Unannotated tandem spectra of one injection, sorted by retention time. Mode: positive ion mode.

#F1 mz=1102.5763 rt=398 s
511.2196 6
521.2483 7
565.2309 11
566.2360 10
567.2527 9
584.2542 5
792.4148 5
917.5212 5
934.4617 15
935.4733 9
960.5098 69
961.5157 50
962.5185 19
963.5226 10
1040.4115 6
1040.6056 100
1041.6078 34
1056.5801 23
1057.5721 17
1058.5645 6
1058.6038 6
1102.5752 60

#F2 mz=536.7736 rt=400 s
141.1018 5
194.1272 6
209.0180 5
216.0096 6
231.0241 5
241.0832 5
245.1855 6
248.1591 8
310.1234 5
354.8678 5
361.2438 17
413.1204 9
443.7183 6
444.2274 11
452.3018 6
464.3149 7
465.3269 7
477.2529 5
478.2534 6
499.1722 10
533.3021 6
536.7738 100

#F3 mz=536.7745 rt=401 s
126.1117 13
134.1151 13
149.0960 13
157.0658 13
196.1301 19
198.0985 14
227.1742 20
239.1339 22
252.0921 13
317.1154 18
323.6806 14
331.0730 13
361.2479 21
423.2042 17
431.7172 19
447.7166 13
464.3145 31
499.1615 15
533.3013 14
533.7826 13
534.3500 21
536.7761 100

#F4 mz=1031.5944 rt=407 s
180.0995 3
311.1968 3
467.7346 3
472.2779 10
473.2895 5
493.2683 4
520.7987 7
521.2974 12
521.7938 5
522.3024 3
528.7885 100
529.2886 29
529.7930 8
530.2972 3
531.2885 3
585.3646 6
1018.6208 11
1019.6163 4
1026.5824 6
1027.5931 18
1028.5962 7
1029.5796 3

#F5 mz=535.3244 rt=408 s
142.0824 8
220.1653 8
287.0700 5
288.1575 4
361.2496 5
380.7448 4
438.7358 6
443.7210 5
444.2311 8
444.7241 10
451.1535 5
474.3398 7
475.3322 5
479.2242 5
499.1663 4
522.2841 6
531.7960 25
532.2929 47
532.3514 5
532.8011 38
533.3029 17
535.3224 100

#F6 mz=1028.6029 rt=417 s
149.0935 7
209.0753 5
239.1678 6
245.1167 6
259.2004 8
427.7532 6
429.2397 5
472.2737 7
490.1773 6
520.7979 10
521.7816 12
521.8373 7
522.2994 7
523.7849 6
528.7902 10
529.2833 18
532.0797 6
585.3752 7
960.5566 6
1023.6192 7
1026.5873 52
1028.6000 100

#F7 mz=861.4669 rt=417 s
177.1041 9
179.0720 9
204.0869 8
229.1070 8
262.0921 8
274.1288 10
309.1285 8
310.1441 8
360.3016 9
383.1989 8
409.1611 9
436.2278 9
494.2703 8
521.7918 9
529.2876 10
529.7822 8
549.3730 11
570.6973 8
597.2427 9
655.3187 10
846.4182 9
861.4590 100

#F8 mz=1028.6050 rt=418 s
142.0848 6
169.1263 5
202.1159 5
265.0746 5
283.2025 10
311.1968 11
411.3060 6
428.7455 5
444.2830 7
472.2787 14
473.2874 7
475.3114 6
520.7998 11
521.3036 9
529.2822 10
541.3613 6
585.3595 8
599.3668 13
600.3892 7
1018.6281 12
1026.5829 46
1028.6069 100

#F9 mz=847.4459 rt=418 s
125.1037 7
134.1014 8
157.0510 8
264.0679 6
283.1783 5
316.1383 6
331.2073 6
358.1670 6
403.2054 7
425.2746 7
479.1111 7
494.2974 6
529.2699 6
599.3317 6
648.8095 6
725.3403 16
744.3978 7
779.4375 6
784.3736 7
843.5497 6
845.3946 6
847.4435 100

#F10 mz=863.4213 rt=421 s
184.0490 2
251.1388 3
290.0512 2
304.8885 2
363.2581 2
432.7103 2
484.1802 3
526.8092 2
543.2007 2
556.8385 2
616.3121 2
654.3259 2
664.3366 2
716.1797 2
736.6962 2
741.3043 4
788.3978 3
789.4030 2
850.4504 2
860.4685 4
861.4662 10
863.4177 100

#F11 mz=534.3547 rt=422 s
161.0894 7
168.0486 7
195.0710 7
208.0801 13
220.0825 7
232.0869 7
245.0233 7
283.1948 7
368.1676 8
444.2860 10
462.2995 14
463.2985 15
467.1418 7
483.1859 7
522.2922 11
531.2958 8
531.3819 9
531.7944 56
532.2939 42
532.7307 9
532.7944 26
534.3540 100

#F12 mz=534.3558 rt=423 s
114.0907 8
121.0348 9
142.0906 9
234.1836 11
271.1519 10
278.1372 22
309.1358 10
310.0497 10
326.3034 9
362.8449 9
390.7313 16
410.2289 12
438.7423 9
439.2511 12
444.2495 11
462.3041 20
487.2231 10
531.2785 9
531.3803 18
531.7939 30
532.2982 42
534.3524 100

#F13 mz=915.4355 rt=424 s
117.0354 7
156.1444 8
219.0946 8
267.0991 12
274.1225 7
275.1515 9
299.1095 7
301.9973 8
304.1034 7
373.1602 12
531.3504 7
536.7774 8
645.4275 8
786.8612 8
789.9961 10
826.4813 7
847.4415 100
848.4520 55
849.4457 16
850.0704 8
870.4239 10
915.4237 9

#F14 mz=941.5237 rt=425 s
114.0895 7
180.1016 6
196.1399 7
219.0917 6
256.1275 6
402.1270 5
408.2240 6
425.9971 5
432.7146 12
433.2074 6
434.7330 5
436.7437 7
524.7604 7
528.2355 9
528.7890 100
529.2861 37
529.7922 16
530.2926 9
532.2699 5
533.7997 7
535.8049 6
583.2460 5

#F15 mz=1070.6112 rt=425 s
208.0494 5
229.1192 7
249.1056 5
326.1740 6
362.2272 6
387.1754 6
391.0697 6
432.2097 7
488.3684 6
502.2223 6
528.8029 7
548.3710 11
552.7745 7
647.3704 6
673.3025 7
687.2393 6
696.2211 6
796.7845 5
1017.4482 6
1038.5916 6
1068.4895 6
1070.6141 100

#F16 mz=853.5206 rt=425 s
180.1060 8
194.1216 7
309.2303 4
325.2158 4
331.2024 6
359.1907 8
395.1932 3
403.2238 6
432.2068 4
442.7072 5
486.2114 4
486.2954 13
487.2326 5
487.2970 4
798.4707 7
836.4319 3
848.4491 4
849.3084 4
849.4537 85
850.4537 100
850.5434 5
851.4587 12

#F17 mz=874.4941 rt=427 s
150.0452 3
211.0916 3
281.0954 3
288.1561 3
288.9302 3
448.2570 3
528.7861 5
646.3482 4
666.8315 3
752.3656 4
753.7272 3
755.4324 5
756.4339 3
756.4853 3
757.4362 4
762.2088 3
856.4773 3
857.4965 4
857.9210 3
860.5695 3
871.5115 3
874.4926 100

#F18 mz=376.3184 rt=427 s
179.0640 5
196.1118 5
225.1808 7
229.1097 5
234.9576 4
238.1102 5
247.7346 5
292.2311 5
293.2117 5
301.1849 7
306.1545 6
329.9477 5
334.1617 4
374.2806 5
374.4488 4
376.3179 100

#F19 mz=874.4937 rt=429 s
361.2052 2
363.1671 2
377.9037 2
448.2435 4
460.2339 2
466.2518 2
633.3068 2
635.2748 2
646.3502 2
752.3851 2
753.3633 2
755.4347 8
756.4411 5
774.4211 2
784.2228 2
794.0229 2
812.4832 6
813.4860 2
853.5105 2
856.4921 3
858.4960 2
874.4940 100

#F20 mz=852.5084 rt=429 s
121.1059 5
134.0950 10
170.1163 5
180.1020 7
262.1401 7
263.1411 6
307.1953 6
331.2036 15
359.1936 15
404.2236 5
441.1884 5
468.2031 8
469.2143 8
477.3614 4
486.2930 9
487.2892 5
586.2682 4
773.4002 5
848.4491 100
849.4534 82
850.4594 22
852.5093 24

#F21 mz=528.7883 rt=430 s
105.0737 10
133.1077 9
149.0962 13
150.0356 9
196.1349 8
209.0986 8
292.1805 8
316.1207 9
372.2267 7
389.7054 8
415.1979 8
421.1355 7
437.4179 8
457.7569 8
463.1719 8
471.2710 9
476.3446 10
483.1997 9
497.9723 7
507.7994 8
526.3038 19
528.7907 100

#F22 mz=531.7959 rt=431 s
121.1031 12
154.0650 11
173.0988 11
196.1321 16
221.1646 11
234.1868 11
256.1467 11
345.1635 11
418.2024 22
432.7272 13
460.2770 16
462.2977 30
467.7317 11
492.2598 12
493.7843 12
495.7568 11
500.2798 12
528.7887 51
529.0319 11
529.2938 100
529.7892 37
531.7944 40

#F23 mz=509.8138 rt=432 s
157.1010 13
167.1317 14
187.1076 17
187.9331 15
214.1440 29
283.1994 20
361.2515 32
380.7437 39
381.7506 25
411.1690 14
434.2575 15
435.2633 18
436.3200 18
443.7551 14
472.2784 14
476.3522 46
477.2792 14
490.3181 14
494.3594 100
495.3614 16
508.3015 17
509.8132 77

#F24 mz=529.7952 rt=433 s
167.0828 6
168.1417 6
179.1602 7
181.0994 7
196.1365 10
283.1014 6
293.2281 6
415.1913 8
434.7708 7
435.7375 7
437.2526 11
439.7313 6
468.7483 10
476.3518 13
477.3530 24
478.3665 11
494.2719 9
520.9612 6
526.3917 9
527.3879 16
527.8117 22
529.7969 100

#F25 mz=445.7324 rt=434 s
141.0549 9
146.0958 9
152.1100 10
172.0662 10
190.0754 9
223.1015 10
238.0922 9
250.0931 10
258.1351 9
267.1024 10
285.1173 9
288.1296 9
290.1262 9
330.1725 10
346.6867 9
376.3351 9
400.1982 10
403.2057 11
409.0532 12
420.1766 10
443.2891 9
445.7292 100

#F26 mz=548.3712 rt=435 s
110.0927 1
154.0526 1
178.0908 1
188.1049 1
206.0792 1
260.1271 3
278.1391 1
330.2053 1
332.1809 5
333.1886 1
334.1438 1
436.2135 1
436.7229 1
444.2845 2
476.3140 14
477.3153 4
478.3138 2
505.3491 1
518.3615 2
536.7774 2
546.3134 1
548.3701 100

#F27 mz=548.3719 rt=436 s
152.0558 2
206.0775 3
260.1220 2
278.1341 4
287.0898 2
332.1793 4
371.1676 1
406.2641 2
438.2380 1
442.2634 1
444.2778 2
446.3080 2
455.1163 1
455.7704 2
476.3123 14
477.3162 8
478.3160 2
506.2800 2
519.3674 2
545.2762 2
546.3601 4
548.3699 100

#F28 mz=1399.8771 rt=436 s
226.9674 1
358.2046 1
854.4988 1
873.7358 1
874.0323 1
874.4930 100
874.7154 2
875.4946 52
876.4993 15
877.4983 3

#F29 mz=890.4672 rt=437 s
175.1076 8
184.1247 8
256.1243 9
257.1317 8
268.1095 8
289.9191 9
290.0953 9
313.1834 8
316.1523 11
386.1696 8
388.1941 8
404.1449 8
420.1884 8
470.2009 8
502.2847 8
573.4824 9
752.3517 15
772.4117 12
773.4179 15
888.3528 9
888.5106 12
890.4672 100

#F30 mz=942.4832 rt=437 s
65.0254 7
233.1189 7
266.0994 8
400.1540 7
475.0813 8
486.3079 14
522.3060 8
524.1497 8
529.7845 8
530.2921 9
536.3256 7
548.3812 7
603.3029 7
643.3057 9
738.8424 8
852.4534 9
853.4490 18
856.4592 8
874.4905 100
875.4938 65
876.5008 14
877.5128 10

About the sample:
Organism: Cyanobacteria
Instrument: maXis
Preparation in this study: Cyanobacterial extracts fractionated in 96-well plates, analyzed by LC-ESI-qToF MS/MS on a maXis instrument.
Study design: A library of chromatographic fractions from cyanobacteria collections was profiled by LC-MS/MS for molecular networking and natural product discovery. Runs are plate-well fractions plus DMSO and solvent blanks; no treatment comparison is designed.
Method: LC-ESI-qToF MS/MS, maXis
Title: Cyanobacteria
